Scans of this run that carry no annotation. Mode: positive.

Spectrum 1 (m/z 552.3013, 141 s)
70.0678 : 3.8
86.0983 : 10.9
116.0718 : 27.2
209.0927 : 4.6
229.1540 : 100.0
552.2955 : 6.9

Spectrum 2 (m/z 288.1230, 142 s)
55.0569 : 24.6
57.0575 : 3.8
72.0826 : 100.0
86.0978 : 83.7
140.0518 : 4.1
156.0787 : 7.2
166.0648 : 47.2
167.0731 : 7.3
184.0744 : 7.1
185.1647 : 56.2
189.1232 : 35.2
194.0972 : 6.5
212.1056 : 21.8
213.1590 : 12.1
242.0787 : 5.1
256.0955 : 39.1
257.1020 : 47.3
288.1212 : 59.1

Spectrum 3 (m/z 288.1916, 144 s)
55.0570 : 25.8
70.0667 : 6.7
72.0831 : 100.0
84.0814 : 12.0
86.0979 : 92.9
129.1051 : 5.6
144.1027 : 4.6
145.1051 : 4.6
166.0674 : 14.4
185.1635 : 60.7
189.1231 : 37.2
212.1060 : 7.1
213.1590 : 11.7
226.0815 : 6.3
242.0701 : 5.4
256.0972 : 11.4
257.1083 : 16.7
270.1649 : 5.7

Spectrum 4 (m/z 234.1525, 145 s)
55.0572 : 28.3
56.0529 : 65.4
70.0698 : 27.1
72.0846 : 41.2
74.0635 : 100.0
75.0659 : 54.9
86.0984 : 49.2
87.1010 : 47.3
118.0719 : 22.6
135.0856 : 43.0
146.0891 : 25.2
148.0766 : 25.3
160.0739 : 23.4
162.0966 : 23.6
204.0994 : 24.8
216.0847 : 23.8
216.1049 : 17.0
234.1519 : 35.4

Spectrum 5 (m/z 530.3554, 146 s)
70.0672 : 12.0
86.0961 : 5.0
116.0714 : 7.4
185.1653 : 9.4
213.1592 : 10.4
229.1542 : 100.0
302.2104 : 7.3

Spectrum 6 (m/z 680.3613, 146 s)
70.0674 : 8.3
86.0984 : 7.0
116.0677 : 11.9
131.1187 : 3.8
212.0981 : 4.5
213.1212 : 97.2
225.1251 : 4.6
229.1541 : 100.0
240.0946 : 4.1
242.1461 : 29.2
282.1346 : 4.0
337.1461 : 5.7
357.2094 : 23.2
379.1991 : 5.0
452.2073 : 51.0
680.3682 : 14.9

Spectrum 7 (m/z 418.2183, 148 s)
84.0436 : 5.4
116.0689 : 7.7
132.1073 : 10.2
144.1022 : 100.0
148.0580 : 6.5
189.1234 : 13.1
203.1410 : 6.3
210.1132 : 7.7
230.1557 : 6.3
243.1753 : 34.0
244.0536 : 5.6
244.1087 : 6.0
247.1242 : 16.8
259.0946 : 8.6
271.1628 : 17.6
283.1564 : 6.0
372.1612 : 10.3
400.1754 : 10.7

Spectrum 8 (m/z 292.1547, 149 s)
70.0655 : 5.6
119.0377 : 4.2
130.0654 : 3.8
132.0779 : 5.0
133.0888 : 15.3
136.0717 : 5.7
146.0987 : 7.4
147.0939 : 3.8
174.0775 : 40.5
174.1265 : 10.4
190.0886 : 7.3
192.0918 : 4.1
202.0697 : 6.5
218.1132 : 6.2
246.1482 : 19.5
274.0805 : 4.1
274.1435 : 100.0
292.1515 : 99.5

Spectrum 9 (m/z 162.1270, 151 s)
68.0510 : 3.4
77.0387 : 3.2
91.0537 : 8.8
95.0584 : 7.3
118.0635 : 10.3
119.0718 : 13.5
146.0634 : 3.1
146.0951 : 100.0
147.1028 : 25.4
162.1259 : 39.7

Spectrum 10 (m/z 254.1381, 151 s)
73.0681 : 17.7
87.0455 : 100.0
96.0450 : 29.7
122.0234 : 23.8
151.0411 : 17.8
152.0605 : 21.3
165.0668 : 23.3
178.0758 : 12.0
180.0810 : 33.6
181.0880 : 18.0
182.0839 : 17.4
192.0775 : 16.5
193.0890 : 21.7
194.0966 : 19.6
208.0789 : 13.0
208.1085 : 24.9
210.1249 : 12.4
238.0872 : 12.5

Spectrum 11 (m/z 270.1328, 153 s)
80.0499 : 4.8
98.0625 : 4.9
109.0495 : 21.4
110.0591 : 12.3
138.0537 : 49.5
138.0849 : 3.9
183.1486 : 6.7
196.0776 : 5.0
197.0792 : 4.8
206.0957 : 4.5
209.0824 : 8.0
210.0967 : 4.2
211.1414 : 13.5
224.1034 : 11.0
225.1098 : 7.7
225.1205 : 3.4
252.0492 : 3.4
252.1207 : 100.0

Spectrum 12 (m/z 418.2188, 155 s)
72.0805 : 4.8
84.0831 : 19.8
86.0979 : 12.7
130.0858 : 100.0
144.1040 : 6.2
148.0597 : 4.5
216.1226 : 4.1
223.1109 : 4.5
243.1700 : 38.4
254.1126 : 4.2
261.1427 : 18.0
271.1628 : 11.9
336.1058 : 5.5
370.1810 : 6.5
372.1488 : 8.6
400.1243 : 5.2
400.1550 : 6.0
418.2185 : 23.1

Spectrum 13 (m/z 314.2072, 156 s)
55.0571 : 13.7
70.0674 : 34.7
72.0831 : 100.0
116.0711 : 51.1
171.1499 : 54.0
199.1427 : 18.2
215.1405 : 6.1
268.1967 : 3.7

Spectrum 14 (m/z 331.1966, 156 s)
55.0569 : 10.9
70.0679 : 10.4
72.0825 : 55.9
96.0866 : 7.6
98.0232 : 11.4
98.9871 : 6.9
124.0729 : 12.0
127.0864 : 26.6
141.1013 : 36.5
152.0727 : 14.6
161.0320 : 8.8
169.0943 : 33.6
186.1229 : 100.0
214.1161 : 19.2
227.1412 : 19.4
241.0742 : 8.0
251.1334 : 11.8
297.1453 : 12.4

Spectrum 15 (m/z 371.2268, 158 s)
70.0665 : 12.8
72.0815 : 9.6
73.0480 : 34.0
129.0549 : 5.8
147.0636 : 6.4
162.0517 : 16.6
163.0553 : 15.1
169.1343 : 14.2
173.0913 : 6.7
197.1287 : 12.6
209.0627 : 11.3
222.9254 : 6.2
248.9828 : 22.2
250.9654 : 47.8
265.0177 : 17.2
266.9970 : 100.0
281.0485 : 29.8
355.0687 : 34.2

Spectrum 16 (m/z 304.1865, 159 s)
55.0565 : 5.6
60.0471 : 12.0
72.0823 : 45.4
74.0614 : 3.3
86.0963 : 4.1
87.0564 : 8.6
114.0917 : 13.3
159.1127 : 100.0
187.1086 : 10.7
217.1526 : 4.9
240.1259 : 3.2

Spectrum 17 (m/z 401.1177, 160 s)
138.0185 : 3.6
150.0174 : 48.5
192.0643 : 20.0
303.1008 : 5.5
329.0785 : 100.0
347.0878 : 27.8
365.1033 : 9.5
383.1051 : 5.3

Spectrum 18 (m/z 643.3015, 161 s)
173.0905 : 14.4
212.1029 : 24.3
232.1339 : 18.9
240.0974 : 61.0
287.1341 : 14.6
311.1265 : 22.7
311.1476 : 18.4
394.1726 : 54.8
395.1574 : 14.2
400.1449 : 15.3
412.1904 : 25.2
508.2218 : 30.1
526.2235 : 26.3
527.2020 : 39.3
527.2224 : 26.1
625.3011 : 50.1
626.2897 : 26.3
643.3000 : 100.0

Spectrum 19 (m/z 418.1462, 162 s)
84.0813 : 3.6
86.0959 : 3.6
130.0859 : 11.7
138.0188 : 3.7
150.0174 : 34.4
192.0627 : 14.5
243.1632 : 6.8
301.0981 : 3.7
303.1017 : 7.5
319.0699 : 3.3
329.0717 : 100.0
347.0851 : 40.5
365.0961 : 27.8
383.1119 : 3.2
400.1533 : 5.2
400.2011 : 4.9
401.1214 : 6.1
418.1418 : 4.1

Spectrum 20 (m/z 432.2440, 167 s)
72.0828 : 24.0
86.0992 : 13.5
127.0867 : 11.9
141.1043 : 6.5
144.0987 : 16.5
169.1010 : 23.0
186.1235 : 100.0
202.1004 : 6.5
204.0744 : 7.8
214.1191 : 41.3
219.1281 : 14.9
327.1878 : 7.5
327.2054 : 14.9
328.1878 : 13.3
340.0801 : 6.8
386.1591 : 7.2
414.1829 : 9.3
414.2327 : 8.4

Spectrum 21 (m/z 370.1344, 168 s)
135.0289 : 5.3
175.0619 : 22.0
192.0882 : 100.0
238.0920 : 48.4

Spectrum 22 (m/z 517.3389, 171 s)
70.0672 : 15.1
72.0837 : 5.3
86.0991 : 5.8
116.0720 : 9.7
143.1158 : 24.3
144.1039 : 6.5
144.1179 : 16.9
171.1118 : 20.4
172.1165 : 15.5
186.1115 : 7.3
229.1228 : 4.8
229.1534 : 100.0
230.1585 : 46.2
288.1904 : 9.5
289.0575 : 5.3
289.1683 : 6.9
289.1875 : 14.8
309.0885 : 4.7

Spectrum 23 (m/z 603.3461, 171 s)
86.0984 : 37.9
144.1040 : 17.1
199.1789 : 80.0
200.1782 : 18.5
227.1726 : 93.6
228.1717 : 21.5
229.1542 : 100.0
302.2047 : 96.3
331.1298 : 19.8
374.2135 : 35.2
375.1791 : 55.9
375.2303 : 55.0
377.1386 : 31.7
460.1555 : 24.8
460.1803 : 40.8
488.1760 : 34.7
493.1380 : 16.0
506.1821 : 69.6

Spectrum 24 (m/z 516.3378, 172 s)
70.0668 : 13.5
72.0830 : 3.7
86.0964 : 3.9
116.0707 : 7.5
143.1179 : 15.0
171.1111 : 22.0
216.0990 : 4.3
229.1531 : 100.0
269.1709 : 4.4
287.1633 : 3.2
288.1913 : 16.2
383.2165 : 3.9
499.2404 : 5.3

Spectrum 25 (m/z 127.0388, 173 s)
50.0202 : 1.8
51.0246 : 2.9
52.0369 : 0.5
53.0046 : 4.4
53.0402 : 15.6
55.0202 : 5.4
63.0215 : 0.7
67.0217 : 1.9
68.9959 : 4.5
69.0026 : 0.7
71.0127 : 4.3
71.0488 : 0.6
81.0335 : 4.8
83.0104 : 1.8
97.0281 : 2.3
109.0236 : 12.4
125.0264 : 1.0
127.0367 : 100.0

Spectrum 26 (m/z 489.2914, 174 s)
70.0681 : 10.2
72.0836 : 9.2
86.0993 : 18.2
116.0725 : 14.6
118.0854 : 7.4
183.1085 : 7.3
199.0246 : 7.6
214.1129 : 7.9
217.1053 : 8.0
225.0367 : 15.2
227.1066 : 6.1
229.1554 : 100.0
247.0842 : 12.8
261.1165 : 8.8
261.1342 : 6.6
270.0942 : 6.7
311.1291 : 7.2
319.1131 : 7.3

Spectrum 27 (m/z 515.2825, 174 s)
86.0986 : 47.1
157.1340 : 89.2
171.0749 : 49.4
185.1299 : 72.7
196.0595 : 80.9
198.0895 : 37.1
216.0963 : 77.1
229.1530 : 49.2
268.1684 : 35.8
287.1610 : 78.5
331.1657 : 49.6
355.1909 : 37.8
382.2078 : 88.0
400.2247 : 80.2
480.2374 : 44.0
497.2650 : 37.7
498.2533 : 91.6
515.2818 : 100.0

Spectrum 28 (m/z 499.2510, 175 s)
84.0473 : 47.9
129.0667 : 57.5
130.0534 : 100.0
147.0739 : 81.8
212.0970 : 32.7
238.0632 : 31.8
240.0913 : 34.8
259.1021 : 42.2
260.1429 : 54.4
260.1617 : 39.0
265.0539 : 48.8
266.0909 : 24.4
277.0278 : 24.9
320.1437 : 26.8
325.2012 : 27.0
327.9811 : 27.2
353.1883 : 35.2
481.2310 : 32.9

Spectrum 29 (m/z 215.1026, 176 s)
55.0639 : 9.6
56.0527 : 9.7
68.0517 : 10.7
70.0677 : 100.0
72.0840 : 49.5
79.0546 : 28.8
86.0987 : 30.1
125.0292 : 7.2
125.0663 : 14.5
144.1012 : 89.5
151.0967 : 15.9

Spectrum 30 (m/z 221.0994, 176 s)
53.0425 : 20.5
54.0444 : 11.0
56.9659 : 20.0
81.0344 : 100.0
82.0385 : 66.3
82.9799 : 11.6
131.0010 : 23.1
131.0637 : 7.9
133.0662 : 15.3
137.0462 : 8.1
149.1064 : 18.3
161.1162 : 12.5
163.1179 : 8.9
175.1008 : 16.8
189.1348 : 12.7
203.1198 : 9.9
205.1006 : 9.9
221.0954 : 8.6

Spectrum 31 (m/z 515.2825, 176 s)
86.0966 : 36.1
157.1332 : 89.5
171.0724 : 26.8
185.1269 : 70.3
195.0763 : 43.0
196.0601 : 87.7
198.0831 : 27.9
212.1059 : 26.2
216.0968 : 83.6
230.1098 : 26.3
268.1617 : 51.3
286.1771 : 32.6
331.1625 : 34.9
382.1988 : 71.4
385.0861 : 27.7
400.2197 : 100.0
498.2320 : 45.9
498.2673 : 47.1

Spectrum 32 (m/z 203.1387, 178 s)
55.0597 : 14.5
57.0551 : 4.4
84.0461 : 40.2
85.0469 : 9.0
86.0979 : 100.0
91.0545 : 5.6
99.0586 : 9.7
109.0804 : 8.2
117.0604 : 6.3
143.0610 : 18.7
160.0771 : 4.9

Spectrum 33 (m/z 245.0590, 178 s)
58.9974 : 5.9
68.0518 : 5.8
80.0509 : 38.5
96.0452 : 4.8
108.0449 : 4.8
114.0376 : 16.8
138.0590 : 4.3
142.0325 : 100.0
159.0925 : 7.4
162.0524 : 3.4
164.0679 : 6.2
170.0280 : 12.9
190.0846 : 4.7
209.0296 : 3.1
212.0650 : 3.8
227.1181 : 4.6
228.0986 : 3.5

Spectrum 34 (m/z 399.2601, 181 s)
70.0667 : 28.9
86.0953 : 13.6
158.0905 : 3.1
185.1626 : 10.6
187.1058 : 100.0
189.1229 : 3.5
229.1409 : 4.3
381.1288 : 9.2

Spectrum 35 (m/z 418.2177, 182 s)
69.0724 : 7.2
70.0670 : 4.1
72.0836 : 3.7
76.0412 : 3.9
86.0976 : 11.2
98.0982 : 11.5
116.0718 : 4.1
120.0797 : 3.8
144.1014 : 100.0
148.1022 : 6.3
186.1094 : 3.8
203.1191 : 9.9
204.1068 : 6.7
236.0739 : 4.8
247.1273 : 4.6
257.1849 : 24.3
285.1859 : 6.2
400.1384 : 6.6

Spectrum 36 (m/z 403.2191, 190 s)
55.0559 : 8.4
69.0699 : 14.0
72.0829 : 100.0
86.0981 : 68.7
129.1039 : 67.8
157.0960 : 53.2
171.1108 : 63.4
187.0661 : 16.7
215.1092 : 10.3
225.1778 : 9.9
233.1120 : 67.6
241.0905 : 8.7
268.1527 : 10.8
270.1839 : 30.8
290.1329 : 42.4
311.0545 : 13.2
312.1416 : 8.3
403.2196 : 48.9

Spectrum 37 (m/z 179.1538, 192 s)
65.0432 : 14.1
68.0522 : 9.6
71.0839 : 4.9
77.0405 : 25.5
92.0586 : 14.0
109.0779 : 100.0
122.0835 : 9.6
123.0463 : 9.7
133.0278 : 3.4
151.0418 : 42.9
161.0270 : 33.2
179.1518 : 87.5

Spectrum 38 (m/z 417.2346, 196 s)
72.0828 : 30.1
86.0979 : 100.0
116.0732 : 36.1
142.0922 : 19.5
143.1171 : 23.2
157.1317 : 46.5
171.1132 : 18.5
179.0788 : 15.9
185.1304 : 68.5
199.1006 : 15.8
208.1269 : 17.2
217.1183 : 23.0
233.1109 : 77.3
247.1331 : 24.6
268.1263 : 41.5
284.1915 : 30.1
399.2083 : 26.8
417.2389 : 60.6

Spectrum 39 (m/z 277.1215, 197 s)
72.0792 : 18.0
84.0433 : 15.1
115.0294 : 25.2
120.0828 : 24.5
148.0625 : 14.3
166.0883 : 18.2
168.0842 : 24.4
173.0762 : 35.5
185.1109 : 47.9
186.0951 : 12.8
189.1041 : 14.5
190.0619 : 19.4
199.0532 : 26.5
202.0260 : 13.4
213.0979 : 13.7
217.0978 : 34.6
231.1143 : 100.0
277.1179 : 78.0

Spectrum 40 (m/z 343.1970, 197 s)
70.0672 : 100.0
86.0978 : 80.0
109.0406 : 33.2
141.1021 : 33.6
143.0433 : 33.8
155.1133 : 39.6
166.0805 : 41.0
178.0425 : 33.0
183.1106 : 76.2
198.0428 : 49.7
200.1348 : 67.5
212.0904 : 46.3
229.1314 : 32.1
243.1000 : 46.8
246.1440 : 85.9
280.1591 : 53.2
325.1399 : 82.8
343.1975 : 49.1

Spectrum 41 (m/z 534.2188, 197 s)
70.0682 : 8.2
116.0724 : 15.7
129.0641 : 14.7
135.0447 : 9.6
152.0701 : 100.0
187.0250 : 17.2
201.1264 : 11.1
210.1103 : 9.7
212.1030 : 17.7
231.0528 : 9.6
240.1000 : 39.6
282.1044 : 7.9
295.1282 : 51.7
303.0795 : 13.0
375.0967 : 9.1
391.1570 : 12.4
419.1582 : 40.2
516.2247 : 16.1

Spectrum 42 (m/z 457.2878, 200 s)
70.0665 : 28.5
141.1016 : 32.8
147.0746 : 19.3
169.0954 : 19.2
183.1120 : 15.3
183.1526 : 28.9
184.1513 : 15.5
201.1221 : 28.9
211.1064 : 100.0
211.1449 : 15.7
212.1486 : 16.9
229.1181 : 80.1
245.1114 : 42.9
247.1409 : 16.8
298.1360 : 13.9
311.2205 : 14.7
325.1578 : 24.1
439.2557 : 13.1

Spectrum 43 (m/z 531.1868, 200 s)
130.0866 : 8.5
169.0186 : 30.1
183.1096 : 8.4
185.0323 : 16.3
210.1138 : 8.3
227.0463 : 31.1
228.0535 : 18.8
229.0602 : 9.4
241.1023 : 17.0
257.1487 : 10.4
282.1018 : 100.0
285.0903 : 22.3
322.1444 : 8.0
328.0984 : 9.0
351.1347 : 9.8
372.0987 : 80.1
513.1586 : 13.5
513.2618 : 10.7

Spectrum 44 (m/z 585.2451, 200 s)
138.0238 : 3.1
152.0380 : 5.8
154.0546 : 8.6
198.0440 : 62.3
210.1085 : 6.7
258.0764 : 3.2
267.0619 : 21.0
267.0826 : 3.8
269.1177 : 6.6
315.1340 : 4.2
357.1317 : 100.0
426.0854 : 3.6
426.1588 : 83.6
493.1505 : 4.6
567.1946 : 4.6
567.2360 : 4.4

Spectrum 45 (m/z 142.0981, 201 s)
55.0557 : 62.4
56.0526 : 15.3
56.9452 : 5.2
57.0589 : 20.0
72.0807 : 100.0

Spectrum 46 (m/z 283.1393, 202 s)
53.0406 : 6.2
70.0651 : 16.7
71.0518 : 12.2
108.0369 : 7.1
117.0564 : 14.7
126.0548 : 12.5
132.0747 : 9.8
138.0550 : 25.0
152.0699 : 26.2
160.0746 : 26.9
177.0982 : 10.2
178.0855 : 49.7
183.0789 : 13.9
193.0745 : 5.9
196.0996 : 15.5
224.0947 : 26.8
241.1199 : 9.3
283.1414 : 100.0

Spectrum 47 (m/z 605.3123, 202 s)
102.0529 : 6.6
116.0721 : 7.0
142.0801 : 3.9
156.0793 : 24.4
201.1262 : 9.2
240.0921 : 5.0
297.0539 : 11.2
312.1526 : 17.2
314.0780 : 5.8
362.2040 : 24.7
446.1180 : 54.9
561.2169 : 7.7
605.3076 : 100.0

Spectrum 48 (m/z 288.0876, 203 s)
53.0427 : 12.6
81.0352 : 100.0
84.0452 : 6.7
86.0992 : 5.5
103.0552 : 4.6
159.0833 : 3.3
193.0518 : 3.0
288.0882 : 27.0

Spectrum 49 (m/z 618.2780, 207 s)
86.0964 : 6.5
88.0366 : 8.5
116.0374 : 3.7
129.0655 : 5.8
134.0449 : 44.8
144.1022 : 4.1
152.1038 : 4.2
197.1261 : 100.0
225.1219 : 15.4
261.1259 : 58.4
289.1799 : 6.8
357.2016 : 4.3
358.1627 : 33.3
600.1279 : 5.6
600.2040 : 10.4
618.2869 : 47.9

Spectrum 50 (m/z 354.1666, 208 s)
60.0470 : 19.8
70.0692 : 18.3
98.0628 : 27.9
103.0510 : 17.6
116.0719 : 100.0
120.0827 : 58.7
143.0825 : 63.2
144.1074 : 17.6
161.0904 : 72.7
166.0866 : 59.9
171.0772 : 32.3
186.0866 : 20.0
189.0909 : 37.7
248.0971 : 21.6
267.0560 : 37.4
277.1147 : 18.3
336.1242 : 23.5
354.1629 : 55.1

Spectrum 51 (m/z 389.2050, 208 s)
69.0721 : 7.4
72.0826 : 28.7
84.0823 : 10.4
86.0982 : 100.0
129.1028 : 38.1
130.0856 : 32.9
152.0707 : 6.3
157.0978 : 17.6
173.0883 : 9.0
173.1293 : 18.1
185.0914 : 10.2
189.1235 : 7.0
198.0753 : 8.2
215.1408 : 11.4
232.1332 : 7.0
233.1504 : 41.3
270.1827 : 18.8
272.1204 : 12.4

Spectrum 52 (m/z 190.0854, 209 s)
53.0414 : 22.9
55.0564 : 26.5
72.0831 : 41.0
72.9383 : 8.4
77.0409 : 3.1
81.0344 : 100.0
95.0593 : 11.0
128.0426 : 4.8
144.1010 : 11.0
172.0716 : 9.2

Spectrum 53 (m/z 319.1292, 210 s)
70.0661 : 44.0
107.0496 : 16.0
133.0543 : 9.5
135.0693 : 10.8
146.0583 : 21.9
147.0425 : 14.5
148.0747 : 74.0
160.0806 : 12.6
169.0798 : 9.8
176.0709 : 14.1
182.0842 : 14.8
194.0798 : 89.8
195.0867 : 12.0
211.0873 : 21.4
212.0831 : 23.9
255.1279 : 44.9
273.1223 : 100.0
319.1263 : 55.1

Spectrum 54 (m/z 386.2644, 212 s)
55.0571 : 10.2
72.0828 : 66.6
86.0968 : 4.3
132.1008 : 10.0
156.1048 : 3.3
185.1638 : 7.3
231.1694 : 100.0
236.1245 : 9.8
368.1693 : 5.2

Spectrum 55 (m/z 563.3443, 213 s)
72.0824 : 42.0
132.1034 : 11.4
145.0966 : 7.9
191.1132 : 9.1
192.0988 : 36.5
194.0824 : 34.4
214.0925 : 33.7
231.1744 : 40.1
232.1699 : 25.1
242.1143 : 61.5
243.1276 : 10.3
250.0493 : 93.4
250.0699 : 31.3
287.1082 : 22.3
315.1788 : 23.4
333.1860 : 27.0
545.2058 : 100.0
545.2745 : 23.1

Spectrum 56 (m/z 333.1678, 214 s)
70.0653 : 11.8
72.0833 : 10.7
84.0456 : 4.8
120.0820 : 4.6
130.0441 : 4.8
135.0334 : 4.9
162.0570 : 5.3
178.0836 : 100.0
192.1016 : 8.7
202.0716 : 18.6
215.0599 : 6.1
229.0687 : 6.3
259.0932 : 6.7
259.1659 : 6.7
269.1025 : 13.7
289.1298 : 7.1
315.1035 : 7.4
315.1574 : 5.6

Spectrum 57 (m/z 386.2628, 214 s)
72.0829 : 62.3
86.0991 : 4.3
132.1027 : 16.9
151.0758 : 6.0
152.0767 : 3.3
156.0999 : 8.9
162.1077 : 3.4
178.0518 : 4.2
185.1653 : 3.0
208.1072 : 5.8
231.1699 : 100.0
235.1317 : 5.1
236.1144 : 4.8
236.1296 : 17.8
254.1428 : 15.6

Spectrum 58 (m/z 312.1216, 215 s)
53.0421 : 10.3
70.0707 : 4.1
73.0685 : 4.8
81.0355 : 100.0
109.0585 : 3.5
125.0691 : 5.3
138.0903 : 3.7
144.0445 : 3.8
153.0691 : 6.7
156.1049 : 8.2
157.1097 : 4.0
178.1380 : 6.6
248.1035 : 6.7
252.0676 : 5.0
266.1267 : 4.4
294.1125 : 4.6
294.1485 : 12.0

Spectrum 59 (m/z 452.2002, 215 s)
72.0804 : 4.4
130.0666 : 7.4
132.0809 : 32.3
164.0725 : 13.3
173.0513 : 3.4
178.0858 : 100.0
186.0896 : 8.3
205.0899 : 3.7
247.1290 : 9.5
265.1158 : 5.7
267.1337 : 4.3
277.1536 : 49.7
305.1414 : 10.6
434.1498 : 9.0
452.1943 : 54.3

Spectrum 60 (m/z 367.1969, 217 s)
83.0637 : 8.5
86.0978 : 29.3
93.0447 : 4.5
99.0492 : 9.0
110.0723 : 61.6
120.0836 : 6.2
156.0775 : 100.0
163.0865 : 4.8
166.1260 : 14.8
184.1351 : 5.1
264.1635 : 10.1
279.1307 : 6.2
305.1870 : 5.4
310.1465 : 6.6
349.1612 : 16.3
349.1837 : 14.4
349.2028 : 9.9
367.1947 : 71.3

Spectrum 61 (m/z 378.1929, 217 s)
70.0673 : 33.3
86.0619 : 22.7
132.0678 : 18.2
136.0759 : 7.7
142.0457 : 5.9
156.0690 : 4.4
162.0995 : 4.0
165.0570 : 3.7
169.1368 : 6.7
197.1241 : 8.7
202.0679 : 4.1
219.0969 : 22.2
219.1308 : 8.9
229.0850 : 10.4
247.0902 : 18.2
278.2448 : 4.2
279.1339 : 100.0
360.1851 : 10.6

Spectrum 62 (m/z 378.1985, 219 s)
70.0669 : 48.6
86.0609 : 23.0
98.0668 : 6.0
132.0644 : 12.5
132.0991 : 6.0
136.0782 : 9.2
165.0555 : 10.1
169.1329 : 11.9
182.0838 : 5.9
197.1254 : 20.8
201.0895 : 6.2
219.0883 : 7.7
219.1290 : 12.9
246.0939 : 13.7
247.0978 : 11.0
279.1348 : 100.0
290.1552 : 5.9
360.1659 : 14.9

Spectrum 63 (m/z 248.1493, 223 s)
55.0565 : 6.8
56.0497 : 4.8
83.9799 : 6.7
84.0815 : 43.5
102.0850 : 14.9
121.0658 : 3.0
130.0845 : 100.0
146.0591 : 13.3
160.0412 : 11.6
160.0877 : 16.3
174.1089 : 7.3
176.0787 : 11.0
176.0931 : 9.8
186.0936 : 10.0
188.1051 : 10.1
202.1195 : 11.8
248.1513 : 39.1

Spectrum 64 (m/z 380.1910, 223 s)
84.0472 : 17.5
110.0703 : 64.4
136.0805 : 13.7
148.0816 : 16.1
156.0229 : 12.8
162.0632 : 7.5
166.0617 : 9.5
176.0815 : 59.2
188.0639 : 10.1
210.1170 : 14.9
221.1028 : 100.0
230.1546 : 8.9
249.1004 : 86.4
269.1624 : 7.2
298.0984 : 10.1
320.1561 : 13.1
362.1074 : 11.2
380.1875 : 97.3

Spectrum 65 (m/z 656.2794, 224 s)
176.0818 : 4.3
210.1076 : 8.7
210.1204 : 3.8
221.1059 : 12.2
249.0850 : 2.7
249.1014 : 10.5
306.1083 : 2.7
306.1248 : 6.5
323.1366 : 8.1
406.1841 : 6.3
408.1961 : 6.3
434.1797 : 9.1
491.1858 : 6.9
491.2040 : 6.5
592.2474 : 3.0
638.2635 : 11.8
639.2314 : 3.9
656.2704 : 100.0

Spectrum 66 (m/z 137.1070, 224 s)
53.0417 : 19.6
54.0367 : 6.1
55.0576 : 30.6
68.0520 : 7.8
69.0728 : 10.7
70.0672 : 7.3
77.0397 : 5.1
79.0563 : 3.0
80.0509 : 37.8
81.0587 : 9.5
94.0661 : 11.6
95.0611 : 4.0
96.0816 : 19.4
97.0767 : 4.1
121.0765 : 18.3
122.0841 : 15.2
135.0915 : 13.6
137.1072 : 100.0

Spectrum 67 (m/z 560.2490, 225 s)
86.0995 : 43.4
140.0682 : 28.7
148.0623 : 24.1
210.1131 : 49.8
217.0737 : 22.7
232.0925 : 23.1
235.0938 : 100.0
280.1696 : 21.8
308.1618 : 37.3
395.1903 : 27.2
396.0970 : 23.4
413.1829 : 27.9
413.2115 : 24.7
468.1242 : 29.7
468.1929 : 33.9
496.2405 : 34.9
542.3113 : 22.8
560.2512 : 94.3

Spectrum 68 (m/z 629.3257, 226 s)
210.1125 : 100.0
211.1156 : 48.1
419.2202 : 11.7
420.2149 : 25.0

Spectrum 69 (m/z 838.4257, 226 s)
210.1110 : 100.0
211.1149 : 33.7
235.0798 : 3.2
419.2171 : 51.2
420.2211 : 60.6
628.3273 : 11.2
629.3215 : 44.3

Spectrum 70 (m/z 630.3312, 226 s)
96.0449 : 13.5
97.0490 : 6.0
129.0631 : 5.2
187.1478 : 8.4
210.1120 : 100.0
211.1148 : 71.6
212.1161 : 45.6
263.1454 : 5.0
269.0955 : 7.5
420.2289 : 43.8
421.1601 : 12.5
421.2055 : 50.1
421.2383 : 15.7
487.2141 : 10.1

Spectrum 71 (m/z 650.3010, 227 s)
188.0957 : 7.1
210.1164 : 7.5
232.0930 : 100.0
393.1782 : 3.4
441.1779 : 10.9
441.1990 : 57.3
650.3055 : 19.9

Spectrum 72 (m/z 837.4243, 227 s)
210.1141 : 77.9
213.1166 : 6.4
310.1652 : 3.8
419.2137 : 100.0
422.1338 : 4.5
423.2620 : 13.5
425.1839 : 9.0
628.2897 : 10.9
628.3250 : 21.9
628.3446 : 19.2
791.2732 : 12.3

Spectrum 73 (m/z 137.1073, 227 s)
51.0257 : 4.6
53.0424 : 30.1
54.0372 : 7.7
55.0577 : 37.8
68.0514 : 12.0
69.0720 : 16.0
70.0669 : 11.6
77.0405 : 8.3
79.0558 : 5.0
80.0514 : 57.8
81.0588 : 14.7
94.0663 : 16.4
96.0818 : 25.2
107.0620 : 4.7
121.0764 : 32.2
122.0842 : 20.7
135.0918 : 20.1
137.1072 : 100.0

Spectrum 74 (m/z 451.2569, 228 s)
96.0490 : 3.7
110.0700 : 5.6
176.0772 : 3.0
210.1097 : 100.0
211.1238 : 10.5
221.1030 : 23.0
240.0497 : 4.7
242.0996 : 3.5
243.1218 : 3.6
249.1031 : 14.9
254.1127 : 4.8
261.1088 : 4.9
264.1432 : 3.7
279.1410 : 5.1
320.1209 : 6.8
433.2019 : 7.9
433.2107 : 4.7

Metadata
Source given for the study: vinegar
MS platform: Agilent 5977B,  TripleTOF5600
Material: commercial vinegar
Dataset: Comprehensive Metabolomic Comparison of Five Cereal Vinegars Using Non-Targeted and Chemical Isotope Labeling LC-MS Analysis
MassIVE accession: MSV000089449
